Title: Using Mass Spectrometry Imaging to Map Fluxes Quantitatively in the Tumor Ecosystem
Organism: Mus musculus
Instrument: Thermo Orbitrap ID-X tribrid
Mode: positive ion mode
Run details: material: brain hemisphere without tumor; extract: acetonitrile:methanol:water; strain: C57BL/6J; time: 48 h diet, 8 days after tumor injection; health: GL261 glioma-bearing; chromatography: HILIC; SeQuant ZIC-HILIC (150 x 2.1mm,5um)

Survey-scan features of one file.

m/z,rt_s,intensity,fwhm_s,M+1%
105.074,295,4.3e3,10,-
246.079,295,4.2e3,10,-
192.123,295,4.0e3,17,-
394.207,295,3.6e3,12,-
230.113,295,3.6e3,12,-
124.087,295,3.2e3,48,-
348.070,295,3.2e3,17,-
73.083,295,3.1e3,10,-
379.171,295,3.0e3,13,-
378.905,295,2.5e3,21,-
70.064,297,2.3e4,6,-
130.085,297,1.9e4,21,-
163.053,297,1.1e4,6,-
386.113,297,9.4e3,12,-
357.009,297,4.3e3,15,-
204.098,297,4.0e3,10,-
235.080,297,3.9e3,52,-
113.107,297,3.1e3,19,-
155.081,297,2.6e3,13,-
160.097,299,4.2e4,10,6
240.109,299,2.2e4,13,-
105.070,299,2.5e3,42,-
120.056,299,2.4e3,25,-
244.094,301,5.1e4,11,-
786.164,301,4.5e4,13,37
74.096,301,9.1e3,19,-
141.999,301,7.3e3,11,-
99.055,301,5.5e3,21,-
87.044,301,5.0e3,17,-
215.139,301,4.9e3,21,-
534.860,301,4.0e3,38,-
149.023,301,3.9e3,59,-
138.055,301,3.7e3,17,-
195.185,301,2.7e3,33,-
98.071,301,2.2e3,29,-
204.123,303,3.4e4,8,-
137.046,303,2.6e4,8,-
95.060,303,1.1e4,46,-
89.060,303,7.2e3,17,-
105.954,303,6.2e3,11,-
808.146,303,5.7e3,11,-
125.107,303,5.6e3,52,-
160.035,303,3.6e3,8,-
322.187,303,2.7e3,13,-
198.089,305,4.8e4,15,-
98.984,305,4.1e4,8,-
138.091,305,2.1e4,47,-
219.019,305,2.1e4,11,-
117.068,305,1.9e4,11,-
114.091,305,1.6e4,17,-
327.158,305,1.6e4,13,-
231.134,305,1.2e4,10,-
100.076,305,9.5e3,10,-
359.102,305,7.6e3,8,-
176.092,305,7.4e3,10,-
107.060,305,7.4e3,23,-
354.202,305,5.6e3,8,-
270.119,305,5.3e3,15,-
114.055,305,4.9e3,17,-
240.142,305,4.2e3,60,-
80.024,305,4.1e3,19,-
93.034,305,3.6e3,19,-
131.082,305,3.3e3,21,-
111.092,305,3.2e3,25,-
123.989,305,2.8e3,8,-
131.048,305,2.6e3,25,-
112.087,305,2.5e3,62,-
94.053,305,2.5e3,11,-
307.096,305,2.4e3,10,-
81.053,305,2.4e3,25,-
109.101,305,2.4e3,25,-
457.882,305,2.2e3,13,-
117.072,307,5.2e4,8,-
588.110,307,3.2e4,11,18
123.964,307,2.1e4,44,-
116.067,307,1.8e4,11,-
90.091,307,1.4e4,29,-
121.086,307,1.3e4,17,-
95.013,307,1.0e4,10,-
194.048,307,1.0e4,11,-
221.017,307,8.7e3,11,-
116.061,307,4.1e3,11,-
267.137,307,3.8e3,10,-
285.013,307,2.7e3,10,-
153.053,307,2.2e3,8,-
128.082,307,2.2e3,35,-
362.121,309,2.4e4,8,-
190.143,309,2.3e4,8,-
173.021,309,2.2e4,8,-
291.021,309,1.2e4,11,-
103.956,309,1.2e4,27,-
347.017,309,8.5e3,10,-
325.035,309,7.9e3,10,-
84.044,309,6.1e3,10,-
116.065,309,6.0e3,11,-
275.160,309,5.9e3,11,-
206.154,309,5.1e3,15,-
451.927,309,4.3e3,15,-
162.009,309,4.1e3,27,-
76.039,309,3.3e3,13,-
242.066,311,2.8e4,13,11
81.044,311,2.7e4,15,-
201.016,311,1.7e4,8,-
224.055,311,1.4e4,11,-
88.076,311,5.7e3,13,-
330.073,311,3.7e3,17,-
190.144,313,4.1e4,8,-
100.076,313,3.0e4,10,-
276.139,313,2.7e4,10,-
264.048,313,1.9e4,13,-
133.061,313,1.8e4,11,-
275.135,313,1.7e4,10,-
153.040,313,1.6e4,10,-
174.033,313,1.5e4,8,-
134.081,313,1.3e4,10,-
86.060,313,1.2e4,54,-
322.055,313,1.1e4,11,-
128.071,313,1.0e4,11,-
93.045,313,1.0e4,30,-
83.060,313,1.0e4,10,-
252.144,313,6.5e3,21,-
74.096,313,6.4e3,13,-
234.108,313,5.6e3,17,-
261.120,313,5.4e3,8,-
257.124,313,4.7e3,8,-
212.897,313,3.7e3,37,-
168.069,313,3.6e3,11,-
112.051,315,2.4e4,28,-
95.060,315,1.9e4,8,-
204.123,315,1.9e4,8,-
189.123,315,1.7e4,8,-
344.091,315,1.6e4,10,-
279.119,315,1.5e4,11,-
231.167,315,1.5e4,11,-
146.079,315,1.4e4,10,-
130.050,315,9.3e3,10,-
153.054,315,8.9e3,8,-
213.073,315,8.7e3,11,-
222.998,315,8.1e3,10,-
278.993,315,7.6e3,10,-
131.118,315,7.5e3,10,-
258.108,315,7.4e3,8,-
152.071,315,6.6e3,15,-
300.975,315,5.5e3,11,-
75.010,315,4.3e3,31,-
328.063,315,4.1e3,8,-
97.076,315,3.9e3,35,-
145.979,315,3.7e3,21,-
135.030,315,2.9e3,8,-
124.058,315,2.5e3,10,-
170.090,316,4.2e4,8,-
229.155,316,2.5e4,11,-
103.131,316,4.4e3,11,-
102.055,316,4.0e3,10,-
110.071,316,3.9e3,23,-
183.084,318,3.9e4,11,-
174.033,318,2.0e4,6,-
114.091,318,1.7e4,11,-
143.082,318,1.2e4,8,-
146.092,318,1.2e4,13,-
262.128,320,3.8e4,11,-
161.091,320,1.5e4,15,-
162.123,320,1.4e4,13,-
84.081,320,1.3e4,15,-
88.076,320,9.8e3,19,-
91.053,322,5.1e4,15,-
88.112,322,2.8e4,73,-
349.110,322,2.4e4,13,-
132.056,322,1.2e4,37,-
120.065,322,1.1e4,18,-
291.155,322,1.1e4,11,-
423.183,322,9.3e3,15,-
247.165,324,5.3e4,9,-
85.028,324,2.8e4,11,-
109.065,324,2.2e4,13,-
372.084,324,1.8e4,13,-
121.086,324,1.8e4,11,-
118.064,324,1.7e4,17,-
145.134,324,1.5e4,45,-
134.081,324,1.4e4,15,-
392.112,324,1.2e4,11,-
144.066,326,3.4e4,11,-
119.048,326,2.5e4,13,-
116.143,326,2.4e4,26,-
102.090,326,1.3e4,11,-
147.042,326,1.3e4,15,-
162.732,326,1.0e4,9,-
103.054,326,1.0e4,15,-
350.101,326,9.9e3,9,-
86.096,326,9.7e3,18,-
288.203,326,9.3e3,13,-
121.065,326,7.9e3,13,-
103.038,326,7.6e3,19,-
80.045,326,7.1e3,15,-
165.052,328,5.3e4,9,-
248.113,328,5.1e4,11,-
182.077,328,4.2e4,15,-
87.044,328,4.0e4,11,-
88.112,328,2.6e4,7,-
292.097,328,2.3e4,7,-
160.128,328,2.1e4,5,-
473.176,328,1.7e4,9,-
92.058,328,1.6e4,13,-
354.077,328,1.5e4,9,-
369.213,328,1.1e4,15,-
137.060,328,8.7e3,17,-
164.007,328,7.0e3,14,-
123.964,330,5.1e4,20,-
127.073,330,4.9e4,9,-
136.062,330,4.1e4,26,-
190.107,330,3.8e4,9,-
641.202,330,3.8e4,7,-
332.088,330,3.4e4,7,-
148.060,330,3.0e4,15,-
103.956,330,2.7e4,13,-
221.003,330,2.2e4,7,-
95.060,330,2.1e4,24,-
101.060,330,2.0e4,9,-
158.154,330,2.0e4,28,-
103.075,330,1.3e4,28,-
145.097,330,1.3e4,7,-
105.954,330,1.3e4,18,-
256.081,330,1.3e4,14,-
172.116,330,1.1e4,80,-
810.600,330,9.1e3,11,-
147.022,330,7.3e3,11,-
166.053,331,4.5e4,9,-
130.050,331,1.7e4,18,-
237.911,331,1.3e4,20,-
137.046,331,1.1e4,13,-
453.994,331,1.1e4,13,-
89.060,331,1.1e4,41,-
162.009,331,7.9e3,16,-
383.039,333,4.5e4,9,-
177.039,333,4.2e4,5,-
361.057,333,3.5e4,9,-
376.017,333,3.5e4,9,-
340.980,333,3.4e4,9,-
118.086,333,2.7e4,9,-
393.330,333,2.1e4,53,61
176.971,333,1.9e4,26,-
86.060,333,1.5e4,22,-
302.995,333,1.5e4,7,-
396.028,333,1.1e4,9,-
281.013,333,1.1e4,7,-
461.017,333,1.1e4,7,-
351.056,333,9.6e3,9,-
133.063,333,9.4e3,11,-
141.018,333,7.7e3,7,-
237.006,333,7.1e3,7,-
212.897,333,5.7e3,9,-
564.990,333,4.1e3,7,-
227.103,333,3.5e3,19,-
224.113,333,3.0e3,11,-
152.107,333,2.9e3,21,-
380.972,335,4.6e4,16,13
199.021,335,4.3e4,11,-
176.092,335,3.5e4,9,-
375.053,335,3.0e4,11,-
217.155,335,2.7e4,13,-
368.082,335,2.3e4,11,-
121.965,335,2.1e4,26,-
276.999,335,1.9e4,9,-
373.038,335,1.8e4,7,-
147.984,335,1.7e4,24,-
263.003,335,1.5e4,9,-
167.048,335,1.4e4,9,-
354.976,335,1.4e4,9,-
261.058,335,1.4e4,17,-
250.051,335,1.4e4,19,-
90.091,335,1.2e4,22,-
102.055,335,1.1e4,15,-
365.105,335,1.1e4,7,-
382.043,335,9.2e3,7,-
210.899,335,8.1e3,7,-
88.076,335,8.0e3,7,-
352.117,335,8.0e3,11,-
339.984,335,7.9e3,9,-
90.055,335,7.3e3,13,-
184.073,335,7.0e3,11,-
439.034,335,6.8e3,9,-
616.176,335,6.8e3,13,-
162.076,335,6.7e3,15,-
206.102,335,6.5e3,7,-
367.105,335,6.4e3,7,-
235.909,335,5.8e3,7,-
152.070,335,5.8e3,9,-
170.117,335,5.1e3,26,-
129.066,335,4.6e3,30,-
418.157,335,4.4e3,11,-
203.183,335,4.3e3,23,-
146.092,335,4.1e3,17,-
191.110,335,3.7e3,9,-
127.087,335,2.7e3,23,-
104.069,337,5.1e4,7,-
104.037,337,3.6e4,37,-
189.087,337,2.9e4,9,-
175.107,337,1.9e4,7,-
458.950,337,1.8e4,16,-
219.995,337,1.5e4,18,17
100.076,337,1.4e4,15,-
132.102,337,1.3e4,33,-
387.020,337,1.2e4,9,-
379.976,337,1.1e4,13,-
106.052,337,9.2e3,32,-
364.117,337,8.3e3,25,-
123.080,337,8.1e3,19,-
291.069,337,8.0e3,19,-
107.060,337,6.1e3,22,-
151.061,337,5.2e3,25,-
90.021,337,5.0e3,9,-
358.990,337,4.4e3,9,-
156.102,337,3.9e3,17,-
219.097,337,3.9e3,13,-
166.107,337,2.9e3,25,-
277.089,339,3.9e4,11,-
246.145,339,2.9e4,11,-
221.003,339,2.5e4,15,-
112.051,339,2.3e4,23,-
284.080,339,9.2e3,11,-
205.065,339,9.0e3,9,-
84.044,339,8.6e3,20,-
130.086,339,7.8e3,25,-
396.946,339,6.6e3,9,-
99.055,339,6.5e3,21,-
358.126,339,6.0e3,9,-
195.123,339,5.3e3,25,-
143.082,339,4.9e3,9,-
198.124,339,4.6e3,17,-
431.083,339,3.9e3,7,-
418.957,339,3.8e3,9,-
283.042,339,3.2e3,11,-
244.093,339,2.6e3,15,-
150.091,339,2.1e3,9,-
175.108,340,4.3e4,10,6
91.028,340,2.7e4,13,-
320.091,340,1.3e4,11,-
220.082,340,9.0e3,9,-
234.073,340,8.5e3,15,-
236.938,340,8.1e3,28,-
86.096,340,7.4e3,15,-
357.213,340,6.9e3,20,-
308.085,340,6.9e3,21,-
240.142,340,6.0e3,21,-
270.108,340,5.6e3,9,-
241.155,340,5.5e3,23,-
309.042,340,5.1e3,13,-
365.207,340,4.8e3,23,-
330.073,340,4.8e3,23,-
70.065,340,4.5e3,11,-
371.113,340,4.4e3,9,-
113.034,340,3.7e3,19,-
427.378,340,3.6e3,15,-
314.915,340,3.3e3,17,-
309.089,340,2.7e3,17,-
574.095,342,4.6e4,12,15
130.050,342,1.5e4,15,-
132.066,342,9.7e3,15,-
596.077,342,9.1e3,8,-
312.117,342,8.2e3,11,-
198.076,342,7.4e3,10,-
263.069,342,7.2e3,17,-
261.121,342,6.8e3,24,-
365.174,342,5.1e3,9,-
233.063,342,4.9e3,13,-
299.110,342,4.2e3,10,-
193.143,342,3.6e3,15,-
403.232,342,3.3e3,17,-
313.119,342,3.3e3,15,-
154.086,342,3.1e3,21,-
149.023,342,3.1e3,17,-
792.554,342,3.1e3,11,-
691.598,342,3.0e3,17,-
172.097,342,2.8e3,23,-
123.055,344,4.1e4,35,-
80.049,344,3.0e4,30,-
176.128,344,1.8e4,8,-
95.060,344,1.6e4,8,-
259.045,344,1.3e4,12,-
158.154,344,1.2e4,8,-
202.228,344,1.2e4,64,-
117.066,344,1.1e4,13,-
389.104,344,9.0e3,12,-
180.065,344,7.0e3,10,-
123.100,344,6.3e3,11,-
112.076,344,5.4e3,13,-
198.953,344,4.6e3,23,-
547.916,344,4.5e3,13,-
236.113,344,4.4e3,15,-
116.037,344,4.3e3,19,-
118.123,344,3.6e3,15,-
132.076,344,3.2e3,13,-
134.045,344,3.0e3,12,-
394.333,344,2.4e3,13,-
247.129,346,1.8e4,12,-
213.073,346,1.7e4,21,-
176.971,346,1.4e4,15,-
126.066,346,1.2e4,6,-
469.938,346,1.1e4,15,25
474.894,346,8.2e3,12,-
